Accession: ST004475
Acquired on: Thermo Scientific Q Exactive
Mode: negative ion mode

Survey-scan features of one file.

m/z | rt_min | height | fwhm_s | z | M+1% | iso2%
335.171 | 1.23 | 2.3e5 | 10 | - | - | -
300.200 | 1.23 | 2.1e5 | 3 | - | - | -
361.182 | 1.23 | 2.1e5 | 3 | - | - | -
330.175 | 1.23 | 2.0e5 | 3 | - | - | -
291.164 | 1.23 | 2.0e5 | 3 | - | - | -
305.161 | 1.23 | 1.9e5 | 9 | - | - | -
272.169 | 1.23 | 1.8e5 | 3 | - | - | -
286.185 | 1.23 | 1.8e5 | 2 | - | - | -
241.108 | 1.23 | 1.8e5 | 14 | - | - | -
295.228 | 1.23 | 1.7e5 | 3 | - | - | -
311.223 | 1.23 | 1.7e5 | 3 | - | - | -
273.186 | 1.23 | 1.6e5 | 2 | - | - | -
375.203 | 1.23 | 1.6e5 | 8 | - | - | -
236.105 | 1.23 | 1.5e5 | 7 | - | - | -
304.159 | 1.23 | 1.3e5 | 2 | - | - | -
257.176 | 1.23 | 1.3e5 | 6 | - | - | -
373.187 | 1.23 | 1.1e5 | 11 | - | - | -
345.155 | 1.23 | 8.6e4 | 9 | - | - | -
317.161 | 1.24 | 3.2e5 | 8 | - | - | -
289.129 | 1.24 | 3.1e5 | 9 | - | - | -
333.156 | 1.24 | 2.8e5 | 7 | - | - | -
138.988 | 1.24 | 2.8e5 | 10 | - | - | -
239.129 | 1.24 | 2.7e5 | 8 | - | - | -
195.139 | 1.24 | 2.7e5 | 5 | - | - | -
253.145 | 1.24 | 2.2e5 | 9 | - | - | -
331.176 | 1.24 | 2.2e5 | 9 | - | - | -
285.207 | 1.24 | 2.1e5 | 6 | - | - | -
276.127 | 1.24 | 1.8e5 | 3 | - | - | -
315.145 | 1.24 | 1.8e5 | 12 | - | - | -
271.119 | 1.24 | 1.7e5 | 9 | - | - | -
257.103 | 1.24 | 1.5e5 | 9 | - | - | -
227.129 | 1.24 | 1.5e5 | 10 | - | - | -
243.160 | 1.24 | 1.5e5 | 7 | - | - | -
207.139 | 1.24 | 1.4e5 | 11 | - | - | -
240.106 | 1.24 | 1.4e5 | 7 | - | - | -
391.198 | 1.24 | 1.4e5 | 7 | - | - | -
180.034 | 1.24 | 1.4e5 | 12 | - | - | -
283.192 | 1.24 | 1.3e5 | 6 | - | - | -
229.144 | 1.24 | 1.3e5 | 9 | - | - | -
155.108 | 1.24 | 1.2e5 | 8 | - | - | -
285.134 | 1.24 | 1.2e5 | 8 | - | - | -
329.161 | 1.24 | 1.2e5 | 8 | - | - | -
307.140 | 1.24 | 1.2e5 | 6 | - | - | -
365.182 | 1.24 | 1.1e5 | 6 | - | - | -
321.156 | 1.24 | 1.1e5 | 10 | - | - | -
407.228 | 1.24 | 1.0e5 | 6 | - | - | -
93.035 | 1.25 | 3.7e5 | 11 | - | - | -
213.150 | 1.25 | 3.3e5 | 9 | - | - | -
275.150 | 1.25 | 2.9e5 | 7 | - | - | -
257.139 | 1.25 | 2.9e5 | 7 | - | - | -
269.139 | 1.25 | 2.8e5 | 10 | - | - | -
275.114 | 1.25 | 2.5e5 | 8 | - | - | -
315.181 | 1.25 | 2.0e5 | 7 | - | - | -
229.108 | 1.25 | 2.0e5 | 9 | - | - | -
349.187 | 1.25 | 1.9e5 | 9 | - | - | -
347.171 | 1.25 | 1.9e5 | 11 | - | - | -
241.145 | 1.25 | 1.6e5 | 7 | - | - | -
235.119 | 1.25 | 1.5e5 | 7 | - | - | -
231.124 | 1.25 | 1.4e5 | 8 | - | - | -
215.129 | 1.25 | 1.4e5 | 9 | - | - | -
287.150 | 1.25 | 1.2e5 | 9 | - | - | -
351.166 | 1.25 | 1.2e5 | 6 | - | - | -
130.061 | 1.25 | 1.2e5 | 15 | - | - | -
216.106 | 1.25 | 1.2e5 | 9 | - | - | -
287.114 | 1.25 | 1.1e5 | 7 | - | - | -
151.051 | 1.25 | 1.1e5 | 14 | - | - | -
285.171 | 1.25 | 9.8e4 | 7 | - | - | -
309.171 | 1.26 | 2.8e5 | 7 | - | - | -
236.971 | 1.26 | 2.7e5 | 14 | - | - | -
147.066 | 1.26 | 2.3e5 | 11 | - | - | -
303.145 | 1.26 | 1.8e5 | 10 | - | - | -
247.119 | 1.26 | 1.8e5 | 10 | - | - | -
227.092 | 1.26 | 1.1e5 | 9 | - | - | -
125.097 | 1.26 | 9.9e4 | 14 | - | - | -
201.113 | 1.27 | 3.3e5 | 9 | - | - | -
159.939 | 1.27 | 3.0e5 | 9 | - | - | -
127.997 | 1.27 | 2.7e5 | 13 | - | - | -
159.103 | 1.27 | 1.9e5 | 17 | - | - | -
235.974 | 1.27 | 1.5e5 | 10 | - | - | -
256.996 | 1.27 | 1.5e5 | 9 | - | - | -
103.957 | 1.27 | 1.3e5 | 7 | - | - | -
458.277 | 1.27 | 1.3e5 | 5 | - | - | -
162.020 | 1.27 | 1.2e5 | 17 | - | - | -
261.134 | 1.27 | 1.1e5 | 10 | - | - | -
112.015 | 1.27 | 1.1e5 | 13 | - | - | -
153.982 | 1.27 | 1.0e5 | 7 | - | - | -
126.936 | 1.27 | 1.0e5 | 10 | - | - | -
170.082 | 1.27 | 8.6e4 | 8 | - | - | -
273.098 | 1.27 | 8.0e4 | 6 | - | - | -
127.040 | 1.28 | 3.4e5 | 12 | - | - | -
456.182 | 1.28 | 3.4e5 | 8 | - | - | -
171.958 | 1.28 | 3.3e5 | 7 | - | - | -
245.103 | 1.28 | 3.2e5 | 10 | - | - | -
157.051 | 1.28 | 2.9e5 | 10 | - | - | -
173.082 | 1.28 | 2.9e5 | 10 | - | - | -
412.192 | 1.28 | 2.5e5 | 7 | - | - | -
149.945 | 1.28 | 2.5e5 | 8 | - | - | -
99.009 | 1.28 | 2.3e5 | 14 | - | - | -
191.092 | 1.28 | 2.2e5 | 10 | - | - | -
122.025 | 1.28 | 2.2e5 | 13 | - | - | -
133.051 | 1.28 | 2.0e5 | 9 | - | - | -
182.922 | 1.28 | 1.6e5 | 6 | - | - | -
167.020 | 1.28 | 1.4e5 | 9 | - | - | -
90.028 | 1.28 | 1.3e5 | 15 | - | - | -
156.912 | 1.28 | 1.2e5 | 5 | - | - | -
125.061 | 1.28 | 1.1e5 | 9 | - | - | -
255.124 | 1.28 | 1.1e5 | 9 | - | - | -
146.046 | 1.28 | 9.6e4 | 9 | - | - | -
120.035 | 1.28 | 9.5e4 | 27 | - | - | -
153.017 | 1.28 | 9.3e4 | 9 | - | - | -
197.082 | 1.28 | 8.7e4 | 11 | - | - | -
168.067 | 1.28 | 8.2e4 | 8 | - | - | -
216.096 | 1.28 | 7.8e4 | 9 | - | - | -
316.979 | 1.28 | 7.5e4 | 7 | - | - | -
121.072 | 1.28 | 6.8e4 | 18 | - | - | -
203.092 | 1.29 | 3.6e5 | 9 | - | - | -
173.045 | 1.29 | 3.4e5 | 9 | - | - | -
144.045 | 1.29 | 2.7e5 | 14 | - | - | -
219.087 | 1.29 | 2.5e5 | 10 | - | - | -
164.035 | 1.29 | 1.8e5 | 11 | - | - | -
143.035 | 1.29 | 1.3e5 | 9 | - | - | -
131.035 | 1.29 | 1.3e5 | 23 | - | - | -
72.993 | 1.29 | 1.3e5 | 11 | - | - | -
232.975 | 1.29 | 1.2e5 | 11 | - | - | -
219.124 | 1.29 | 1.1e5 | 7 | - | - | -
157.994 | 1.29 | 9.9e4 | 13 | - | - | -
179.919 | 1.29 | 8.4e4 | 3 | - | - | -
76.012 | 1.29 | 7.2e4 | 11 | - | - | -
187.061 | 1.30 | 2.5e5 | 10 | - | - | -
157.871 | 1.30 | 2.1e5 | 8 | - | - | -
189.077 | 1.30 | 2.1e5 | 9 | - | - | -
94.972 | 1.30 | 1.8e5 | 16 | - | - | -
381.009 | 1.30 | 1.8e5 | 9 | - | - | -
158.082 | 1.30 | 1.7e5 | 12 | - | - | -
440.223 | 1.30 | 1.5e5 | 6 | - | - | -
173.956 | 1.30 | 1.4e5 | 6 | - | - | -
128.045 | 1.30 | 1.4e5 | 17 | - | - | -
144.067 | 1.30 | 1.4e5 | 13 | - | - | -
110.025 | 1.30 | 1.3e5 | 11 | - | - | -
146.025 | 1.30 | 1.1e5 | 13 | - | - | -
182.920 | 1.30 | 1.0e5 | 4 | - | - | -
153.056 | 1.30 | 9.3e4 | 11 | - | - | -
301.129 | 1.30 | 8.1e4 | 5 | - | - | -
184.919 | 1.30 | 8.0e4 | 2 | - | - | -
127.051 | 1.30 | 8.0e4 | 14 | - | - | -
338.999 | 1.30 | 7.8e4 | 4 | - | - | -
352.946 | 1.30 | 7.1e4 | 4 | - | - | -
172.062 | 1.30 | 6.4e4 | 3 | - | - | -
202.026 | 1.31 | 2.8e5 | 14 | - | - | -
283.029 | 1.31 | 2.2e5 | 10 | - | - | -
484.213 | 1.31 | 2.1e5 | 7 | - | - | -
115.004 | 1.31 | 1.9e5 | 9 | - | - | -
328.984 | 1.31 | 1.6e5 | 9 | - | - | -
314.946 | 1.31 | 1.4e5 | 13 | - | - | -
159.869 | 1.31 | 1.4e5 | 7 | - | - | -
224.023 | 1.31 | 1.3e5 | 10 | - | - | -
169.051 | 1.31 | 1.2e5 | 9 | - | - | -
246.008 | 1.31 | 1.1e5 | 7 | - | - | -
410.987 | 1.31 | 9.0e4 | 5 | - | - | -
433.228 | 1.31 | 8.7e4 | 3 | - | - | -
178.051 | 1.31 | 8.4e4 | 7 | - | - | -
100.926 | 1.31 | 8.0e4 | 5 | - | - | -
455.319 | 1.31 | 6.8e4 | 4 | - | - | -
176.817 | 1.32 | 3.7e5 | 6 | - | - | -
203.023 | 1.32 | 3.6e5 | 15 | - | - | -
116.935 | 1.32 | 1.9e5 | 11 | - | - | -
345.016 | 1.32 | 1.7e5 | 8 | - | - | -
220.996 | 1.32 | 1.6e5 | 12 | - | - | -
387.026 | 1.32 | 1.3e5 | 7 | - | - | -
82.954 | 1.32 | 1.1e5 | 7 | - | - | -
171.848 | 1.32 | 1.1e5 | 4 | - | - | -
172.098 | 1.32 | 1.0e5 | 10 | - | - | -
463.012 | 1.32 | 7.6e4 | 5 | - | - | -
153.031 | 1.32 | 6.9e4 | 12 | - | - | -
87.045 | 1.32 | 6.9e4 | 57 | - | - | -
225.150 | 1.32 | 6.1e4 | 4 | - | - | -
148.906 | 1.33 | 3.5e5 | 7 | - | - | -
454.188 | 1.33 | 3.4e5 | 9 | - | - | -
169.850 | 1.33 | 3.1e5 | 5 | - | - | -
157.872 | 1.33 | 2.9e5 | 9 | - | - | -
167.852 | 1.33 | 2.4e5 | 5 | - | - | -
200.986 | 1.33 | 2.4e5 | 9 | - | - | -
159.030 | 1.33 | 1.9e5 | 8 | - | - | -
130.051 | 1.33 | 1.5e5 | 14 | - | - | -
115.921 | 1.33 | 1.3e5 | 9 | - | - | -
92.034 | 1.33 | 1.3e5 | 14 | - | - | -
163.040 | 1.33 | 9.8e4 | 11 | - | - | -
203.056 | 1.33 | 9.1e4 | 7 | - | - | -
178.880 | 1.33 | 8.5e4 | 3 | - | - | -
174.987 | 1.33 | 8.3e4 | 4 | - | - | -
166.051 | 1.33 | 8.0e4 | 12 | - | - | -
365.118 | 1.33 | 7.8e4 | 5 | - | - | -
143.023 | 1.33 | 6.8e4 | 11 | - | - | -
182.046 | 1.33 | 5.4e4 | 3 | - | - | -
84.028 | 1.34 | 2.5e5 | 14 | - | - | -
100.004 | 1.34 | 1.5e5 | 16 | - | - | -
161.045 | 1.34 | 1.3e5 | 17 | - | - | -
118.030 | 1.34 | 9.5e4 | 12 | - | - | -
127.015 | 1.34 | 9.4e4 | 9 | - | - | -
152.035 | 1.34 | 8.5e4 | 15 | - | - | -
144.992 | 1.34 | 8.3e4 | 10 | - | - | -
816.575 | 1.34 | 8.2e4 | 17 | - | - | -
164.072 | 1.34 | 7.4e4 | 13 | - | - | -
215.010 | 1.34 | 7.2e4 | 17 | - | - | -
144.916 | 1.34 | 6.6e4 | 5 | - | - | -
227.165 | 1.34 | 6.6e4 | 11 | - | - | -
211.098 | 1.34 | 6.5e4 | 4 | - | - | -
180.030 | 1.34 | 5.8e4 | 3 | - | - | -
139.015 | 1.34 | 5.6e4 | 11 | - | - | -
114.936 | 1.35 | 3.4e5 | 13 | - | - | -
117.019 | 1.35 | 2.7e5 | 21 | - | - | -
314.975 | 1.35 | 2.5e5 | 10 | - | - | -
100.946 | 1.35 | 2.3e5 | 7 | - | - | -
239.033 | 1.35 | 1.4e5 | 6 | - | - | -
166.014 | 1.35 | 1.1e5 | 14 | - | - | -
142.917 | 1.35 | 1.1e5 | 6 | - | - | -
172.040 | 1.35 | 9.9e4 | 9 | - | - | -
182.010 | 1.35 | 8.9e4 | 11 | - | - | -
239.013 | 1.35 | 7.5e4 | 7 | - | - | -
77.015 | 1.35 | 7.5e4 | 14 | - | - | -
864.575 | 1.35 | 6.3e4 | 17 | - | - | -
123.946 | 1.35 | 4.6e4 | 4 | - | - | -
333.091 | 1.36 | 2.7e5 | 12 | - | - | -
183.005 | 1.36 | 1.8e5 | 14 | - | - | -
192.049 | 1.36 | 1.7e5 | 17 | - | - | -
135.971 | 1.36 | 1.6e5 | 9 | - | - | -
243.992 | 1.36 | 1.4e5 | 6 | - | - | -
139.023 | 1.36 | 9.2e4 | 21 | - | - | -
187.905 | 1.36 | 6.1e4 | 4 | - | - | -
289.102 | 1.36 | 4.3e4 | 2 | - | - | -
514.284 | 1.37 | 1.2e5 | 10 | - | - | -
205.072 | 1.37 | 9.1e4 | 7 | - | - | -
108.022 | 1.37 | 6.9e4 | 18 | - | - | -
427.169 | 1.38 | 1.9e5 | 9 | - | - | -
412.219 | 1.38 | 8.4e4 | 3 | - | - | -
198.975 | 1.38 | 5.5e4 | 3 | - | - | -
119.947 | 1.39 | 3.1e5 | 10 | - | - | -
121.944 | 1.39 | 1.0e5 | 5 | - | - | -
120.987 | 1.39 | 5.2e4 | 16 | - | - | -
216.901 | 1.39 | 5.1e4 | 3 | - | - | -
125.055 | 1.39 | 4.5e4 | 5 | - | - | -
163.840 | 1.40 | 1.9e5 | 20 | - | - | -
191.857 | 1.40 | 8.3e4 | 4 | - | - | -
189.861 | 1.41 | 3.7e5 | 3 | - | - | -
71.014 | 1.41 | 1.5e5 | 24 | - | - | -
221.852 | 1.41 | 1.5e5 | 10 | - | - | -
219.855 | 1.41 | 1.4e5 | 10 | - | - | -
143.868 | 1.41 | 9.2e4 | 5 | - | - | -
187.861 | 1.41 | 7.7e4 | 7 | - | - | -
266.804 | 1.41 | 6.7e4 | 7 | - | - | -
179.842 | 1.41 | 6.6e4 | 15 | - | - | -
177.845 | 1.41 | 6.6e4 | 12 | - | - | -
866.590 | 1.41 | 5.4e4 | 14 | - | - | -
221.067 | 1.41 | 5.1e4 | 12 | - | - | -
87.020 | 1.41 | 4.9e4 | 15 | - | - | -
257.819 | 1.41 | 4.4e4 | 3 | - | - | -
201.894 | 1.41 | 4.0e4 | 2 | - | - | -
203.799 | 1.41 | 2.9e5 | 7 | - | - | -
136.862 | 1.41 | 2.6e5 | 22 | - | - | -
270.798 | 1.41 | 7.2e4 | 11 | - | - | -
178.834 | 1.41 | 7.0e4 | 5 | - | - | -
193.108 | 1.41 | 4.9e4 | 23 | - | - | -
201.710 | 1.41 | 4.1e4 | 3 | - | - | -
223.849 | 1.41 | 3.6e4 | 15 | - | - | -
156.866 | 1.42 | 3.5e5 | 7 | - | - | -
171.832 | 1.42 | 3.5e5 | 12 | - | - | -
151.874 | 1.42 | 2.8e5 | 7 | - | - | -
138.860 | 1.42 | 1.5e5 | 17 | - | - | -
268.801 | 1.42 | 1.2e5 | 9 | - | - | -
170.848 | 1.42 | 1.1e5 | 5 | - | - | -
83.001 | 1.42 | 7.5e4 | 8 | - | - | -
210.842 | 1.42 | 7.2e4 | 11 | - | - | -
177.837 | 1.42 | 6.3e4 | 5 | - | - | -
326.111 | 1.42 | 4.1e4 | 5 | - | - | -
173.843 | 1.43 | 2.3e5 | 5 | - | - | -
138.890 | 1.43 | 1.2e5 | 7 | - | - | -
158.863 | 1.43 | 6.2e4 | 6 | - | - | -
156.998 | 1.43 | 6.1e4 | 18 | - | - | -
171.020 | 1.43 | 4.5e4 | 4 | - | - | -
180.030 | 1.43 | 4.3e4 | 8 | - | - | -
253.217 | 1.43 | 4.2e4 | 11 | - | - | -
175.840 | 1.44 | 2.2e5 | 6 | - | - | -
173.829 | 1.44 | 1.4e5 | 9 | - | - | -
186.925 | 1.44 | 1.0e5 | 4 | - | - | -
202.802 | 1.44 | 9.2e4 | 6 | - | - | -
86.025 | 1.44 | 5.9e4 | 15 | - | - | -
105.961 | 1.44 | 5.8e4 | 21 | - | - | -
185.155 | 1.44 | 5.3e4 | 12 | - | - | -
83.050 | 1.44 | 4.9e4 | 16 | - | - | -
202.072 | 1.44 | 4.6e4 | 5 | - | - | -
167.046 | 1.44 | 4.1e4 | 6 | - | - | -
85.974 | 1.44 | 3.6e4 | 21 | - | - | -
199.896 | 1.45 | 1.6e5 | 6 | - | - | -
841.579 | 1.45 | 1.2e5 | 19 | - | - | -
150.887 | 1.45 | 1.1e5 | 15 | - | - | -
194.956 | 1.45 | 1.1e5 | 18 | - | - | -
180.860 | 1.45 | 1.1e5 | 6 | - | - | -
176.981 | 1.45 | 1.0e5 | 21 | - | - | -
214.988 | 1.45 | 9.3e4 | 14 | - | - | -
330.919 | 1.45 | 8.5e4 | 12 | - | - | -
429.166 | 1.45 | 7.9e4 | 8 | - | - | -
152.937 | 1.45 | 7.8e4 | 15 | - | - | -
162.906 | 1.45 | 7.3e4 | 9 | - | - | -
96.960 | 1.45 | 6.9e4 | 8 | - | - | -
236.799 | 1.45 | 6.3e4 | 3 | - | - | -
250.048 | 1.45 | 4.9e4 | 5 | - | - | -
155.083 | 1.45 | 3.9e4 | 4 | - | - | -
192.959 | 1.46 | 3.6e5 | 19 | - | - | -
159.905 | 1.46 | 1.9e5 | 5 | - | - | -
171.831 | 1.46 | 1.8e5 | 9 | - | - | -
369.068 | 1.46 | 8.0e4 | 4 | - | - | -
178.859 | 1.46 | 7.4e4 | 6 | - | - | -
170.911 | 1.46 | 7.4e4 | 19 | - | - | -
162.773 | 1.46 | 6.8e4 | 14 | - | - | -
97.965 | 1.46 | 6.8e4 | 4 | - | - | -
177.860 | 1.46 | 6.3e4 | 8 | - | - | -
319.056 | 1.46 | 5.8e4 | 9 | - | - | -
428.172 | 1.46 | 5.6e4 | 9 | - | - | -
317.059 | 1.46 | 5.5e4 | 8 | - | - | -
234.802 | 1.46 | 5.2e4 | 2 | - | - | -
88.040 | 1.46 | 4.9e4 | 21 | - | - | -
139.040 | 1.46 | 4.7e4 | 9 | - | - | -
102.028 | 1.46 | 4.0e4 | 5 | - | - | -
139.051 | 1.46 | 3.5e4 | 5 | - | - | -
130.996 | 1.47 | 2.8e5 | 11 | - | - | -
168.832 | 1.47 | 2.0e5 | 13 | - | - | -
248.973 | 1.47 | 7.2e4 | 14 | - | - | -
182.861 | 1.47 | 5.1e4 | 3 | - | - | -
117.976 | 1.47 | 4.3e4 | 15 | - | - | -
130.957 | 1.48 | 1.2e5 | 12 | - | - | -
173.004 | 1.48 | 6.6e4 | 13 | - | - | -
276.978 | 1.48 | 6.1e4 | 9 | - | - | -
210.931 | 1.48 | 5.5e4 | 16 | - | - | -
102.056 | 1.48 | 4.4e4 | 10 | - | - | -
817.534 | 1.48 | 3.5e4 | 16 | - | - | -
152.884 | 1.49 | 1.1e5 | 16 | - | - | -
178.978 | 1.49 | 5.0e4 | 16 | - | - | -
139.076 | 1.49 | 3.2e4 | 3 | - | - | -
141.070 | 1.50 | 3.7e5 | 3 | - | - | -
227.023 | 1.50 | 1.3e5 | 9 | - | - | -
148.864 | 1.50 | 6.2e4 | 14 | - | - | -
132.954 | 1.50 | 4.4e4 | 9 | - | - | -
147.066 | 1.50 | 3.9e4 | 9 | - | - | -
252.942 | 1.51 | 1.6e5 | 15 | - | - | -
251.945 | 1.51 | 4.7e4 | 9 | - | - | -
130.944 | 1.51 | 4.0e4 | 8 | - | - | -
186.958 | 1.51 | 3.3e4 | 3 | - | - | -
194.906 | 1.52 | 5.8e4 | 11 | - | - | -
258.921 | 1.52 | 3.8e4 | 6 | - | - | -
389.537 | 1.52 | 3.1e4 | 8 | - | - | -
130.889 | 1.53 | 2.7e5 | 20 | - | - | -
165.041 | 1.54 | 3.4e5 | 8 | - | - | -
168.914 | 1.54 | 1.0e5 | 22 | - | - | -
139.998 | 1.54 | 4.9e4 | 5 | - | - | -
199.954 | 1.54 | 3.9e4 | 12 | - | - | -
197.958 | 1.55 | 9.2e4 | 14 | - | - | -
254.939 | 1.55 | 5.6e4 | 15 | - | - | -
146.867 | 1.56 | 1.6e5 | 20 | - | - | -
816.531 | 1.56 | 6.8e4 | 16 | - | - | -
122.061 | 1.56 | 3.5e4 | 15 | - | - | -
241.012 | 1.56 | 3.2e4 | 7 | - | - | -
140.994 | 1.57 | 8.2e4 | 8 | - | - | -
169.017 | 1.57 | 8.1e4 | 16 | - | - | -
249.027 | 1.57 | 7.1e4 | 16 | - | - | -
198.954 | 1.58 | 3.1e5 | 17 | - | - | -
132.946 | 1.58 | 5.9e4 | 19 | - | - | -
217.108 | 1.58 | 3.7e4 | 10 | - | - | -
128.892 | 1.59 | 2.6e5 | 23 | - | - | -
144.870 | 1.59 | 1.7e5 | 21 | - | - | -
158.871 | 1.61 | 3.7e4 | 15 | - | - | -
141.070 | 1.62 | 2.6e5 | 6 | - | - | -
160.907 | 1.62 | 6.0e4 | 14 | - | - | -
250.001 | 1.62 | 3.3e4 | 10 | - | - | -
132.886 | 1.63 | 9.4e4 | 19 | - | - | -
129.006 | 1.65 | 7.7e4 | 30 | - | - | -
136.017 | 1.65 | 6.9e4 | 47 | - | - | -
126.905 | 1.68 | 1.3e5 | 4 | - | - | -
140.964 | 1.70 | 1.5e5 | 2 | - | - | -
195.900 | 1.70 | 4.4e4 | 5 | - | - | -
162.907 | 1.70 | 3.9e4 | 5 | - | - | -
121.073 | 1.70 | 3.3e4 | 5 | - | - | -
197.973 | 1.82 | 6.7e4 | 14 | - | - | -
195.976 | 1.83 | 1.4e5 | 11 | - | - | -
193.979 | 1.83 | 1.1e5 | 12 | - | - | -
253.827 | 1.83 | 4.5e4 | 7 | - | - | -
263.852 | 1.83 | 4.1e4 | 6 | - | - | -
460.330 | 1.83 | 3.3e4 | 12 | - | - | -
259.816 | 1.84 | 2.2e5 | 7 | - | - | -
219.845 | 1.84 | 1.1e5 | 7 | - | - | -
221.842 | 1.84 | 8.0e4 | 7 | - | - | -
197.898 | 1.84 | 5.5e4 | 6 | - | - | -
195.899 | 1.84 | 4.4e4 | 6 | - | - | -
256.822 | 1.84 | 4.1e4 | 6 | - | - | -
258.819 | 1.84 | 3.7e4 | 8 | - | - | -
301.826 | 1.84 | 3.7e4 | 8 | - | - | -
299.829 | 1.84 | 3.5e4 | 9 | - | - | -
223.849 | 1.84 | 3.2e4 | 8 | - | - | -
87.973 | 1.85 | 8.3e4 | 11 | - | - | -
144.970 | 1.85 | 6.0e4 | 11 | - | - | -
519.347 | 1.85 | 3.7e4 | 13 | - | - | -
